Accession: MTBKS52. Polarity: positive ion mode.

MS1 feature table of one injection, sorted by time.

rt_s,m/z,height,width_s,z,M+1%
940,186.144,1.6e1,5,-,-
940,744.679,1.4e1,2,-,-
941,637.601,3.4e1,3,-,-
941,570.545,3.0e1,3,-,-
941,718.648,2.9e1,6,-,-
941,625.601,2.6e1,5,-,-
941,471.307,2.3e1,3,-,-
941,582.547,5.8e1,7,1,49
941,660.584,5.5e1,22,-,-
941,560.476,4.1e1,5,-,-
941,617.534,3.7e1,6,-,-
941,672.592,3.4e1,14,-,-
941,666.625,3.4e1,5,-,-
941,587.489,2.9e1,11,-,-
941,542.515,2.4e1,4,-,-
941,714.636,2.1e1,5,-,-
941,465.253,2.0e1,5,-,-
941,696.578,1.9e1,4,-,-
941,453.759,1.8e1,3,-,-
942,580.526,7.2e1,5,-,-
942,522.464,5.8e1,21,-,-
942,113.018,4.9e1,16,-,-
942,589.497,3.6e1,4,-,-
942,675.615,3.2e1,3,-,-
942,691.636,2.8e1,7,-,-
942,629.546,2.6e1,6,-,-
942,229.128,2.0e1,3,-,-
942,577.504,4.6e1,16,-,-
942,567.521,4.5e1,20,-,-
942,581.538,3.8e1,19,-,-
942,496.448,3.7e1,11,-,-
942,673.587,2.5e1,6,-,-
942,504.402,2.0e1,4,-,-
942,470.449,1.9e1,6,-,-
942,337.260,1.8e1,6,-,-
943,594.547,7.8e1,8,-,-
943,576.510,7.1e1,8,-,-
943,622.574,7.0e1,14,-,-
943,690.621,4.1e1,9,-,-
943,520.456,3.6e1,4,-,-
943,103.959,1.8e1,10,-,-
943,687.600,1.8e1,5,-,-
943,419.286,1.4e1,4,-,-
943,590.524,7.8e1,14,-,-
943,540.508,6.3e1,14,-,-
943,563.494,3.2e1,6,-,-
943,102.131,1.4e1,7,-,-
944,623.564,4.2e1,8,-,-
944,498.456,3.5e1,4,1,46
944,633.567,3.5e1,7,-,-
944,647.559,2.5e1,3,-,-
944,732.668,1.8e1,4,-,-
944,138.977,1.7e1,7,-,-
944,664.609,5.6e1,11,1,62
944,652.621,5.2e1,4,-,-
944,624.595,4.8e1,6,-,-
944,621.568,4.2e1,3,-,-
944,532.443,3.0e1,4,-,-
944,684.588,2.6e1,2,-,-
944,102.098,1.3e1,5,-,-
945,140.997,5.1e1,8,-,-
945,660.597,4.6e1,3,-,-
945,676.610,4.0e1,12,-,-
945,529.208,3.9e1,6,-,-
945,619.547,3.8e1,10,-,-
945,692.644,3.0e1,3,-,-
945,441.262,2.8e1,4,-,-
945,704.625,2.7e1,7,-,-
945,720.660,2.6e1,4,-,-
945,115.964,2.5e1,6,-,-
945,599.357,4.5e1,7,-,-
945,512.487,4.2e1,4,-,-
945,614.515,4.1e1,13,-,-
945,658.574,4.0e1,14,-,-
945,542.529,3.1e1,6,-,-
945,645.538,3.1e1,5,-,-
946,526.496,5.5e1,10,-,-
946,485.299,5.4e1,5,-,-
946,662.599,5.0e1,3,-,-
946,593.539,4.4e1,9,-,-
946,600.510,3.8e1,9,-,-
946,624.579,5.8e1,3,-,-
946,243.877,4.4e1,10,-,-
946,690.613,3.7e1,3,-,-
946,245.875,2.4e1,3,-,-
946,643.545,2.4e1,6,-,-
946,468.430,2.3e1,3,-,-
946,633.352,1.7e1,4,-,-
947,568.532,7.5e1,13,-,-
947,616.530,6.7e1,7,-,-
947,652.602,4.9e1,8,-,-
947,623.576,4.1e1,3,-,-
947,704.642,3.7e1,7,-,-
947,631.539,3.6e1,11,-,-
947,406.300,3.4e1,4,-,-
947,615.516,2.9e1,5,-,-
947,544.443,2.8e1,11,-,-
947,696.611,2.3e1,5,-,-
947,646.562,5.5e1,5,-,-
947,398.196,3.7e1,3,-,-
947,970.527,3.4e1,5,-,-
947,506.436,3.1e1,6,-,-
947,663.608,3.0e1,9,-,-
947,679.640,2.7e1,3,-,-
947,509.445,2.3e1,6,-,-
948,609.578,3.4e1,3,-,-
948,629.512,3.2e1,5,-,-
948,625.590,3.1e1,7,-,-
948,533.445,1.9e1,4,-,-
948,574.484,5.8e1,10,-,-
948,529.340,4.8e1,5,-,-
948,593.528,4.5e1,6,-,-
948,688.620,4.2e1,4,-,-
948,413.244,3.6e1,5,-,-
948,537.472,3.3e1,5,-,-
948,541.507,3.2e1,5,-,-
948,655.535,2.6e1,6,-,-
948,524.370,2.2e1,5,-,-
948,530.335,1.5e1,4,-,-
949,634.586,6.6e1,4,-,-
949,648.587,5.9e1,9,-,-
949,638.602,5.9e1,21,-,-
949,575.491,4.2e1,6,-,-
949,658.565,4.1e1,6,-,-
949,572.466,3.6e1,5,-,-
949,677.612,3.0e1,6,-,-
949,969.487,2.3e1,4,-,-
949,500.477,2.2e1,6,-,-
949,114.017,1.6e1,6,-,-
949,618.549,6.9e1,24,-,-
949,602.507,5.6e1,5,-,-
949,273.154,2.4e1,11,-,-
949,767.404,1.9e1,6,-,-
949,585.460,1.7e1,3,-,-
950,508.448,3.8e1,12,-,-
950,583.551,3.4e1,6,-,-
950,668.594,3.1e1,5,-,-
950,651.594,2.9e1,5,-,-
950,498.462,2.8e1,3,-,-
950,718.642,2.4e1,2,-,-
950,721.510,1.7e1,6,-,-
950,144.984,5.8e1,5,-,-
950,605.521,5.7e1,3,-,-
950,510.457,5.3e1,8,-,-
950,664.614,4.9e1,3,-,-
950,607.547,4.4e1,18,-,-
950,642.531,4.0e1,3,1,55
950,716.640,3.4e1,13,-,-
950,103.962,1.6e1,7,-,-
951,624.591,6.4e1,8,-,-
951,553.519,4.1e1,6,-,-
951,577.493,3.5e1,4,-,-
951,708.658,3.0e1,7,-,-
951,573.469,2.2e1,5,-,-
951,509.433,1.9e1,3,-,-
951,129.989,1.6e1,4,-,-
951,136.026,1.3e1,6,-,-
951,636.584,7.0e1,19,1,61
951,576.509,6.9e1,14,-,-
951,574.493,5.7e1,6,-,-
951,537.468,3.3e1,4,-,-
951,639.606,2.3e1,5,-,-
952,562.490,6.7e1,12,-,-
952,540.502,6.5e1,9,-,-
952,829.435,4.9e1,9,-,-
952,621.563,4.9e1,8,-,-
952,674.601,4.7e1,9,-,-
952,603.519,4.1e1,10,-,-
952,528.503,3.5e1,13,-,-
952,599.358,6.0e1,5,-,-
952,619.542,4.5e1,5,-,-
952,686.586,3.6e1,4,1,67
952,520.450,3.4e1,6,-,-
952,511.464,2.1e1,8,-,-
952,584.572,2.0e1,6,-,-
953,617.371,7.1e1,4,-,-
953,650.598,6.5e1,14,-,-
953,827.424,5.1e1,3,-,-
953,602.519,4.9e1,7,-,-
953,485.307,4.9e1,5,-,-
953,141.978,4.3e1,6,-,-
953,549.471,3.4e1,7,-,-
953,575.476,3.4e1,4,-,-
953,633.353,3.2e1,2,-,-
953,146.981,3.2e1,4,-,-
953,571.447,2.8e1,6,-,-
953,616.535,6.6e1,10,-,-
953,650.609,5.8e1,9,-,-
953,380.190,5.4e1,3,-,-
953,595.538,4.3e1,7,-,-
953,583.386,4.1e1,4,-,-
953,496.455,3.2e1,4,-,-
953,339.164,2.8e1,5,-,-
953,533.446,1.9e1,4,-,-
954,601.369,6.4e1,5,-,-
954,672.582,3.8e1,12,-,-
954,642.548,3.4e1,5,-,-
954,381.202,2.3e1,3,-,-
954,675.591,2.3e1,4,-,-
954,744.661,1.8e1,6,-,-
954,726.621,1.4e1,3,-,-
954,620.567,7.1e1,4,-,-
954,737.422,6.9e1,5,-,-
954,562.482,6.6e1,4,1,49
954,586.485,4.0e1,19,1,59
954,656.549,3.9e1,7,-,-
954,413.237,2.9e1,9,-,-
954,506.451,2.9e1,3,-,-
954,555.510,2.7e1,4,-,-
954,696.572,2.2e1,7,-,-
955,690.632,4.2e1,3,-,-
955,567.528,4.2e1,4,-,-
955,512.478,3.4e1,3,-,-
955,245.872,2.8e1,3,-,-
955,523.473,2.3e1,5,-,-
955,765.397,2.1e1,8,-,-
955,111.524,4.7e1,6,-,-
955,510.458,4.3e1,5,-,-
955,146.979,3.1e1,5,-,-
955,700.610,3.0e1,3,-,-
956,608.560,7.8e1,25,1,53
956,618.554,7.7e1,4,-,-
956,576.502,7.6e1,18,-,-
956,632.560,7.0e1,29,-,-
956,773.462,5.2e1,6,-,-
956,581.535,5.1e1,6,-,-
956,593.535,5.0e1,5,-,-
956,140.996,3.9e1,6,-,-
956,563.498,3.5e1,12,-,-
956,659.577,2.9e1,9,-,-
956,142.991,2.0e1,4,-,-
956,486.470,1.8e1,9,-,-
956,741.342,1.7e1,4,-,-
956,568.389,1.3e1,5,-,-
956,611.423,7.0e1,8,-,-
956,646.572,6.3e1,14,-,-
956,565.504,4.9e1,3,-,-
956,642.537,4.5e1,4,-,-
956,617.516,3.5e1,8,-,-
956,626.502,3.2e1,6,-,-
956,829.418,2.2e1,3,-,-
956,102.131,1.9e1,10,-,-
957,441.286,7.4e1,13,-,-
957,610.582,5.5e1,5,-,-
957,523.326,3.2e1,3,-,-
957,100.018,2.4e1,12,-,-
957,482.431,2.4e1,6,-,-
957,223.985,2.1e1,8,-,-
957,648.593,6.4e1,4,-,-
957,534.462,4.8e1,21,-,-
957,506.429,3.1e1,9,-,-
957,774.470,3.1e1,5,-,-
957,700.602,2.8e1,2,-,-
957,629.537,2.6e1,4,-,-
957,691.625,2.2e1,3,-,-
958,522.461,4.8e1,10,-,-
958,539.492,3.8e1,13,-,-
958,704.649,3.5e1,5,-,-
958,524.472,5.5e1,8,-,-
958,397.269,4.8e1,3,-,-
958,567.524,4.8e1,12,-,-
958,605.527,4.8e1,8,-,-
958,614.515,4.8e1,7,-,-
958,577.512,4.3e1,6,-,-
958,338.329,3.0e1,7,-,-
958,647.363,1.8e1,4,-,-
959,615.355,6.1e1,6,-,-
959,111.523,4.5e1,13,-,-
959,273.162,3.0e1,6,-,-
959,669.551,2.3e1,5,-,-
959,480.424,1.8e1,7,-,-
959,616.362,7.4e1,5,-,-
959,633.379,7.2e1,4,-,-
959,383.239,6.9e1,4,-,-
959,630.543,6.0e1,25,-,-
959,649.350,5.2e1,3,-,-
959,141.986,3.6e1,5,-,-
959,317.189,3.3e1,4,-,-
959,467.247,3.3e1,2,-,-
959,656.560,3.0e1,5,-,-
959,546.456,3.0e1,3,-,-
959,716.625,2.9e1,6,-,-
959,273.158,2.9e1,8,-,-
959,427.262,2.2e1,8,-,-
959,927.167,2.0e1,5,-,-
959,767.407,1.3e1,4,-,-
960,633.365,7.3e1,5,-,-
960,583.548,3.6e1,4,-,-
960,631.537,3.2e1,3,-,-
960,141.982,3.0e1,4,-,-
960,670.573,2.9e1,7,-,-
960,145.957,2.5e1,10,-,-
960,667.641,2.4e1,8,-,-
960,621.401,2.2e1,6,-,-
960,712.621,2.1e1,4,-,-
960,483.434,1.5e1,4,-,-
960,610.564,5.5e1,3,-,-
960,652.614,5.4e1,13,-,-
960,228.188,5.3e1,4,-,-
960,553.510,4.7e1,9,-,-
960,143.958,4.5e1,5,-,-
960,672.587,4.5e1,5,-,-
960,676.610,4.4e1,9,-,-
960,611.582,3.3e1,7,-,-
960,603.356,2.1e1,6,-,-
960,158.962,1.6e1,6,-,-
961,638.601,5.5e1,4,-,-
961,660.589,4.8e1,5,-,-
961,251.178,2.3e1,3,-,-
961,100.014,1.8e1,6,-,-
961,550.486,6.8e1,6,-,-
961,275.264,4.2e1,5,-,-
961,551.480,3.4e1,3,-,-
961,532.450,2.8e1,8,-,-
961,657.555,2.2e1,16,-,-
961,215.122,2.1e1,4,-,-
962,310.715,5.3e1,3,-,-
962,628.524,4.4e1,4,-,-
962,369.273,3.9e1,3,-,-
962,333.282,2.3e1,5,-,-
962,724.623,2.1e1,5,-,-
962,588.500,6.5e1,46,-,-
962,200.161,4.6e1,3,-,-
962,510.459,4.5e1,11,-,-
962,649.599,3.7e1,4,-,-
962,243.875,3.3e1,6,-,-
962,663.608,3.2e1,4,-,-
962,572.472,2.7e1,4,-,-
962,575.477,2.6e1,4,-,-
963,686.589,3.4e1,7,-,-
963,383.259,2.7e1,3,-,-
963,597.578,2.6e1,4,-,-
963,226.946,2.3e1,6,-,-
963,571.447,1.6e1,4,-,-
964,622.580,7.5e1,12,-,-
964,560.475,4.9e1,20,-,-
964,605.535,4.2e1,7,-,-
964,633.561,3.9e1,7,-,-
964,569.528,3.3e1,6,-,-
964,659.577,3.0e1,6,-,-
964,265.952,2.6e1,5,-,-
964,685.584,1.7e1,6,-,-
964,644.558,5.6e1,12,-,-
964,615.514,3.2e1,15,-,-
964,338.325,3.0e1,4,-,-
964,765.408,2.6e1,5,-,-
964,736.721,1.6e1,3,-,-
964,493.420,1.4e1,6,-,-
965,554.517,7.1e1,7,-,-
965,616.535,5.5e1,7,-,-
965,688.608,3.9e1,12,-,-
965,640.532,3.0e1,3,-,-
965,525.474,2.8e1,10,-,-
965,754.649,1.3e1,5,-,-
965,576.500,6.7e1,17,-,-
965,610.579,6.3e1,7,-,-
965,526.492,4.8e1,13,-,-
965,658.577,4.6e1,10,-,-
965,563.491,4.1e1,6,-,-
965,556.535,2.8e1,3,-,-
965,806.472,2.5e1,3,-,-
965,584.552,2.0e1,3,-,-
965,708.577,1.7e1,5,-,-
966,524.480,6.6e1,5,-,-
966,562.493,6.3e1,21,-,-
966,624.591,6.2e1,6,1,61
966,652.597,5.0e1,8,-,-
966,628.531,3.9e1,6,-,-
966,508.445,3.8e1,6,-,-
966,496.451,3.2e1,4,-,-
966,716.628,3.0e1,3,-,-
966,696.578,2.1e1,5,-,-
966,540.507,5.1e1,7,-,-
966,651.588,3.9e1,9,-,-
966,639.608,3.9e1,4,-,-
966,656.571,3.6e1,7,-,-
966,601.505,3.4e1,7,-,-
966,182.958,2.9e1,5,-,-
966,217.101,1.3e1,5,-,-
967,601.383,6.9e1,3,-,-
967,536.480,6.0e1,8,-,-
967,548.480,4.8e1,18,-,-
967,631.533,4.4e1,10,-,-
967,419.275,2.7e1,7,-,-
967,555.525,2.6e1,5,-,-
967,547.454,2.5e1,6,-,-
967,441.281,4.9e1,8,-,-
967,565.503,4.7e1,11,-,-
967,692.643,4.4e1,4,-,-
967,642.552,4.2e1,6,-,-
967,589.492,3.2e1,11,-,-
967,616.355,2.2e1,5,-,-
967,301.141,2.1e1,5,-,-
967,484.449,1.7e1,3,-,-
967,695.670,1.7e1,6,-,-
968,617.367,6.2e1,6,-,-
968,690.635,4.9e1,3,-,-
968,551.497,4.1e1,5,-,-
968,146.981,3.6e1,8,-,-
968,141.987,3.5e1,7,-,-
